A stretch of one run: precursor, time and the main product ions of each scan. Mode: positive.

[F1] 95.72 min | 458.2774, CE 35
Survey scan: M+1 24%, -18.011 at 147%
strong (>30%): 440.373 441.262
medium (5-30%): 163.053 171.018 301.141 323.389 381.167 386.147 401.780 407.361 409.114 412.074 416.942 423.193 427.195 439.323
weak (<5%): 201.232 243.110

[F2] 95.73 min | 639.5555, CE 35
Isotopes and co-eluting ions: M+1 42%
strong (>30%): 389.421 621.461
medium (5-30%): 249.236 359.318 371.407 372.328 387.290 430.020 447.230 548.144 562.828 583.021 590.779 593.276 603.455 611.571 622.819
weak (<5%): 509.390

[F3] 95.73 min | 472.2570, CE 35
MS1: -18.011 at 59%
strong (>30%): 454.006
medium (5-30%): 246.279 278.198 315.204 333.061 365.429 404.138 405.223 408.122 409.865 418.240 419.426 423.245 428.346 433.906 436.957 441.122 455.405

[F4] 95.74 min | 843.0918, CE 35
strong (>30%): 466.122 544.923 626.492 637.566 757.316 808.349 824.730 827.214
medium (5-30%): 365.402 491.314 557.917 564.656 702.307 815.016 825.663

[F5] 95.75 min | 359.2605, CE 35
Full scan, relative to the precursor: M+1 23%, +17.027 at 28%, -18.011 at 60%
strong (>30%): 341.350
medium (5-30%): 251.271 265.221
weak (<5%): 315.361

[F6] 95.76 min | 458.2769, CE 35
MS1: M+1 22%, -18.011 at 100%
strong (>30%): 440.234 441.194
medium (5-30%): 212.996 277.251 307.095 311.706 315.351 370.396 372.856 417.206 426.032 427.184 439.395
weak (<5%): 135.090 205.098 225.242 351.198 379.294

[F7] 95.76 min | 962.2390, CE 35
strong (>30%): 671.600 886.227 903.181
medium (5-30%): 504.162 559.092

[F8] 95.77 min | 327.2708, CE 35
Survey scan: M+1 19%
strong (>30%): 311.216
medium (5-30%): 157.070 229.198 249.100 251.255 280.067 294.934 297.756
weak (<5%): 129.035 131.075 161.085 241.301 252.798 293.051

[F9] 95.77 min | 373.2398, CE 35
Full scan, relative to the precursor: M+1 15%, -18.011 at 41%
strong (>30%): 279.257 355.045
medium (5-30%): 281.213 285.346 339.194
weak (<5%): 118.914 151.047 165.094 167.153 183.190 251.156 303.278 323.168 340.962

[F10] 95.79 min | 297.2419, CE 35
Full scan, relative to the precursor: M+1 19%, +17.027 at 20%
strong (>30%): 279.225
medium (5-30%): 197.065 239.214
weak (<5%): 138.949 210.962

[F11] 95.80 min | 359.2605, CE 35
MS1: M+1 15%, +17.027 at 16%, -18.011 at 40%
strong (>30%): 251.276 341.231
medium (5-30%): 247.261 265.181
weak (<5%): 315.275 323.281

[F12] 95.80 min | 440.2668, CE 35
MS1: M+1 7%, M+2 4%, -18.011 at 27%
strong (>30%): 422.127
medium (5-30%): 159.096 225.101 257.270 281.226 287.056 295.192 313.356 353.309 386.119 387.270 403.367 404.972 423.212
weak (<5%): 239.744 253.263 377.084 413.386

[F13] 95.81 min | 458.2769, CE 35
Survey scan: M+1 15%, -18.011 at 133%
strong (>30%): 439.885 440.675 441.402
medium (5-30%): 205.063 371.410 389.236 391.457 409.267 412.301 419.370 423.022 427.400
weak (<5%): 216.990 233.238 252.875 291.223 370.284 413.086

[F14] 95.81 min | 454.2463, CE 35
strong (>30%): 363.926 408.176 436.038
medium (5-30%): 171.107 186.125 188.004 205.256 227.055 243.142 299.264 353.304 360.223 386.371 396.327 405.188 413.312 419.065 437.099

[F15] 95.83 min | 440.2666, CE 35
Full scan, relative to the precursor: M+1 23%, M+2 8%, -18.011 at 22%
strong (>30%): 404.805 422.134
medium (5-30%): 133.033 171.075 209.197 271.036 283.354 295.219 341.367 369.389 382.192 384.116 386.335 390.483 391.187 399.310 409.221 411.380

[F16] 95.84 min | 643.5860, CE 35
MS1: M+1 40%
strong (>30%): 625.498 626.631
medium (5-30%): 222.090 249.030 322.204 357.292 359.056 387.304 421.077 481.882 524.321 541.698 545.306 583.653 594.540 607.666 610.790 640.871

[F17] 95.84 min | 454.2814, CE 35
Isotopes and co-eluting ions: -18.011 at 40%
strong (>30%): 435.732 436.405
medium (5-30%): 157.013 183.038 206.031 248.855 255.251 295.244 361.956 363.906 371.445 374.458 405.427 407.487 419.146 422.324 423.213 437.244

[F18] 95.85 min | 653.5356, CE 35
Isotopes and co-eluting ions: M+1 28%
strong (>30%): 636.584
medium (5-30%): 232.980 323.386 386.269 390.374 444.466 553.349 570.137 599.598 600.566 605.139 635.639 637.760
weak (<5%): 403.370 404.369 408.323 443.440 515.185

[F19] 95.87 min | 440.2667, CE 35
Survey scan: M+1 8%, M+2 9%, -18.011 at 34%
strong (>30%): 285.896 388.120 422.312
medium (5-30%): 139.004 165.143 189.101 199.115 277.268 293.327 363.196 365.931 381.295 386.820 404.438 410.182 416.901 423.372 425.399

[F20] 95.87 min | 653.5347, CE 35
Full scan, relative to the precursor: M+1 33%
strong (>30%): 635.620
medium (5-30%): 387.096 401.390 403.225 599.511
weak (<5%): 385.318 389.164 425.505 471.480 609.425 622.064

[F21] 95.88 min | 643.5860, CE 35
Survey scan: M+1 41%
strong (>30%): 287.255 308.121 325.375 344.912 364.280 374.386 379.382 407.043 409.379 415.423 435.469 444.757 509.928 555.474 579.860 591.279 625.613 627.711

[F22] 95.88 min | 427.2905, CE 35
strong (>30%): 409.179
medium (5-30%): 156.076 180.142 185.025 203.018 264.287 269.112 305.275 315.264 343.191 357.185 382.733 386.083 391.170
weak (<5%): 209.846 261.921 296.975 396.925

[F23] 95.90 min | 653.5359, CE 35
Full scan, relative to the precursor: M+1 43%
strong (>30%): 635.603
medium (5-30%): 215.145 389.194 443.396 471.665 547.393 557.607 569.298 599.826
weak (<5%): 190.895 219.106 278.937 301.353 469.361 502.865 568.461 600.466 612.348

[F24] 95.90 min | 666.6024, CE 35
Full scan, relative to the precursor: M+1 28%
strong (>30%): 311.332 469.391 609.212 621.170 626.181 631.014 631.625 635.354
medium (5-30%): 263.153 349.040 396.248 465.526 571.443 581.137 602.290 619.926 628.558 648.650

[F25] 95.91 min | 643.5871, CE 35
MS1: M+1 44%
strong (>30%): 597.470 625.318
medium (5-30%): 341.263 423.386 467.440 479.224 487.451 533.306 555.529 563.400 567.288 590.382 594.240 602.012 607.542 612.278 624.544 626.263

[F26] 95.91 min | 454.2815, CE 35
strong (>30%): 436.270
medium (5-30%): 199.216 205.067 207.122 208.983 227.196 297.207 311.152 341.212 353.298 363.842 367.335 400.976 408.047 408.708 413.142 417.936 435.213

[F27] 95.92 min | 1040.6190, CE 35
strong (>30%): 1023.153
medium (5-30%): 311.104 395.170 415.512 479.043 555.945 583.030 681.193 723.192 831.459 875.546 891.339 907.821 913.509 919.238 935.522 1023.796
weak (<5%): 329.189

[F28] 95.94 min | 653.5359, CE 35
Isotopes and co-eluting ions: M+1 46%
strong (>30%): 635.659
medium (5-30%): 323.298 383.318 385.380 403.132 439.393 443.505 599.589 636.568
weak (<5%): 201.211 401.218 574.180 598.301 600.690 630.396

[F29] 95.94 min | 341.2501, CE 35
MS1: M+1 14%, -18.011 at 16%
strong (>30%): 323.306
medium (5-30%): 169.103 211.021
weak (<5%): 130.995 159.053 247.208

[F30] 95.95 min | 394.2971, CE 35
strong (>30%): 181.196 237.212 283.008 312.378 316.097 319.194 345.190 358.996 375.463 376.358 377.266
medium (5-30%): 122.984 196.947 267.957 307.058 322.317 325.083 348.082

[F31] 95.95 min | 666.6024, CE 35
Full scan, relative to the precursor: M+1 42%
strong (>30%): 337.162 411.186 480.433 543.160 579.362 593.355 602.396 604.599 625.704 648.271 649.502
medium (5-30%): 439.491 573.825 595.013 599.346 606.836 613.510 646.331

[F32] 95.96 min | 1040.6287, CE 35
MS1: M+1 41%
strong (>30%): 1023.403
medium (5-30%): 329.370 415.348 441.483 567.511 591.120 715.436 729.501 737.868 750.675 875.670 919.637 935.573 939.948 979.389
weak (<5%): 352.731 655.275 847.710

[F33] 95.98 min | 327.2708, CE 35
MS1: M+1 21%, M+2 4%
strong (>30%): 310.235
medium (5-30%): 228.206 279.208 297.205
weak (<5%): 214.066 250.156 282.275 292.319

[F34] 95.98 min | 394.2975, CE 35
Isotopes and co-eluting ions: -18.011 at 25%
strong (>30%): 327.166 353.120 376.374 377.101
medium (5-30%): 185.025 209.041 211.127 245.204 289.209 309.152 310.120 330.155 336.044 341.418 344.868 350.099 359.118 363.151

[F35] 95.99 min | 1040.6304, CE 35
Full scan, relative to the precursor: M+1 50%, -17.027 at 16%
strong (>30%): 329.345 479.119 683.304 741.487 918.803 919.604 1023.342
medium (5-30%): 311.157 431.067 439.162 441.292 477.306 500.521 759.508 801.791 905.200 979.617 997.095

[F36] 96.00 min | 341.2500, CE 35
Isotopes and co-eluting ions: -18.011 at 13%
strong (>30%): 323.296
medium (5-30%): 211.033 247.217
weak (<5%): 168.928 305.340

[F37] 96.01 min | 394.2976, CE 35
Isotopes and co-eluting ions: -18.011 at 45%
strong (>30%): 164.973 327.320 344.970 353.337 359.203 376.182
medium (5-30%): 178.936 201.091 216.756 233.980 298.072 321.803 341.285 343.141 352.266 363.234 366.164 377.422

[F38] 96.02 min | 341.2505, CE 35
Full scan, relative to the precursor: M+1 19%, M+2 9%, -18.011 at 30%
strong (>30%): 323.286
medium (5-30%): 211.097 247.204
weak (<5%): 143.003 168.994 172.889

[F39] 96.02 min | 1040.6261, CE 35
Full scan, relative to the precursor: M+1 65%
strong (>30%): 919.415 1023.324
medium (5-30%): 397.154 400.905 477.164 507.300 529.720 533.373 666.668 720.819 743.196 875.053 935.279
weak (<5%): 409.255 655.606 753.099 808.113 920.444

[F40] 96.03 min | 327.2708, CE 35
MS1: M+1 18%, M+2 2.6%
strong (>30%): 310.171
medium (5-30%): 228.070 279.152 292.343 297.131
weak (<5%): 214.078 250.262 282.299

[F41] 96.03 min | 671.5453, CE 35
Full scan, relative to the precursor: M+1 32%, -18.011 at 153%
strong (>30%): 419.424 653.466
medium (5-30%): 247.191 265.143 585.681 634.274
weak (<5%): 571.279

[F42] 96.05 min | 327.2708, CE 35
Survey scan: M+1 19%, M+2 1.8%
strong (>30%): 310.229
medium (5-30%): 143.128 228.087 250.251 279.189 297.174
weak (<5%): 213.159 282.232

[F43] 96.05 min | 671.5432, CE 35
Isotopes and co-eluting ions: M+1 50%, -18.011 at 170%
strong (>30%): 653.694
medium (5-30%): 265.270 365.286 401.351 417.130 418.899 505.113 515.185 583.368 653.059
weak (<5%): 282.984 286.923 421.350 461.212 523.592

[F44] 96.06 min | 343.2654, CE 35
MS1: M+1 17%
strong (>30%): 325.343
weak (<5%): 273.165 307.177

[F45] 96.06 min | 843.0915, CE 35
strong (>30%): 319.140 402.164 581.102 581.728 759.166 779.155 796.316 821.110 823.661
medium (5-30%): 299.315 357.317 518.446 555.592 707.188

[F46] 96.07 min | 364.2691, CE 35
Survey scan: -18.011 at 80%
strong (>30%): 165.020 264.252 284.133 318.090 329.091 346.202 347.147
medium (5-30%): 121.025 138.856 157.167 181.882 190.861 218.891 239.111 310.078 311.344 329.751 345.178

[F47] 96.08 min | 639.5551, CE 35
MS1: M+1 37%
strong (>30%): 371.321 389.347 406.764 621.401 623.161
medium (5-30%): 186.966 231.020 274.949 283.263 361.731 369.273 525.534 563.371 579.128 598.108 610.853 611.697 622.372

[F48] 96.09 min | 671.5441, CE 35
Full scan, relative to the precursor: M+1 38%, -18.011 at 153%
strong (>30%): 653.391
medium (5-30%): 264.929 341.275 392.379 396.446 419.293
weak (<5%): 389.369 401.398 417.267 452.494 516.466 577.776 597.401 639.838

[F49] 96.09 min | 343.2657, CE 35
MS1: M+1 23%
strong (>30%): 325.268
weak (<5%): 307.335

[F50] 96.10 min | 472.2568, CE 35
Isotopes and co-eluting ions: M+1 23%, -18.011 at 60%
strong (>30%): 441.329 454.136 455.172
medium (5-30%): 180.784 221.098 233.071 246.244 313.220 315.278 332.294 388.189 395.144 418.949 423.154 426.271 431.247 437.444 453.054

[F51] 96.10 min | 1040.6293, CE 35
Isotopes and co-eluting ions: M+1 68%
strong (>30%): 1023.230 1024.230
medium (5-30%): 355.888 373.003 478.398 485.457 522.064 524.148 587.467 609.871 649.358 653.096 742.513 759.638 771.447 919.362 920.132 920.765

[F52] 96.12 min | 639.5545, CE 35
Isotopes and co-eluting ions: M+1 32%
strong (>30%): 369.367 389.254 611.735 621.075 621.857
medium (5-30%): 205.221 296.075 387.100 389.940 427.183 457.377 467.255 499.169 559.398 563.280 569.446 583.961 597.757

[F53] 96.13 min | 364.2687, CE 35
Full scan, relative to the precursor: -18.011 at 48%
strong (>30%): 328.774 346.312 347.090
medium (5-30%): 152.996 183.211 198.997 207.035 225.219 256.276 267.171 311.085 314.209 314.948 319.060 320.173 328.122 333.073 345.201

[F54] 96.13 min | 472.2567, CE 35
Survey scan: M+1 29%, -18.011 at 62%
strong (>30%): 315.091 405.375 423.083 430.819 436.686 441.272 453.478 454.284 455.238
medium (5-30%): 146.930 247.164 263.308 287.118 299.200 306.892 401.386 419.128 426.355

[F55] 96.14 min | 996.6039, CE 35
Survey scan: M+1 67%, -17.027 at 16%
strong (>30%): 309.313 373.068 477.154 507.342 694.456 875.180 968.493 979.592
medium (5-30%): 328.951 353.262 371.343 511.105 667.233 722.700 924.569

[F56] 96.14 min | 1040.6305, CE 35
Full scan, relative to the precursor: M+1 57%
strong (>30%): 816.415 1024.247 1024.942
medium (5-30%): 375.260 478.529 544.974 568.394 698.003 739.711 804.245 1023.271

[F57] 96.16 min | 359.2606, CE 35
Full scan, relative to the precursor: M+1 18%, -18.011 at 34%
strong (>30%): 251.204 341.283
medium (5-30%): 265.234 315.324
weak (<5%): 247.177

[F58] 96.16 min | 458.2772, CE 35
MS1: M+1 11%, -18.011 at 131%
strong (>30%): 440.253 441.237
medium (5-30%): 183.034 197.128 244.984 289.341 353.385 357.267 362.829 371.133 399.381 421.697 427.314 439.371
weak (<5%): 284.270 368.086 422.312 430.438

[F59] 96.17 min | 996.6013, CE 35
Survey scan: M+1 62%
strong (>30%): 979.310
medium (5-30%): 309.312 329.363 478.726 521.219 567.006 609.208 637.475 652.887 655.418 698.395 727.341 875.190 911.700
weak (<5%): 415.342 477.102 479.516 696.846

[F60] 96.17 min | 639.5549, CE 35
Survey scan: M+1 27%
strong (>30%): 389.206 611.701 621.607
medium (5-30%): 191.101 205.042 207.060 214.961 355.074 359.399 371.330 373.271 387.140 406.467 411.503 431.212 439.412 598.352 603.241

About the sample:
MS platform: LTQ-FT (Thermo Fisher Scientific)
Sample: blank injection
Dataset: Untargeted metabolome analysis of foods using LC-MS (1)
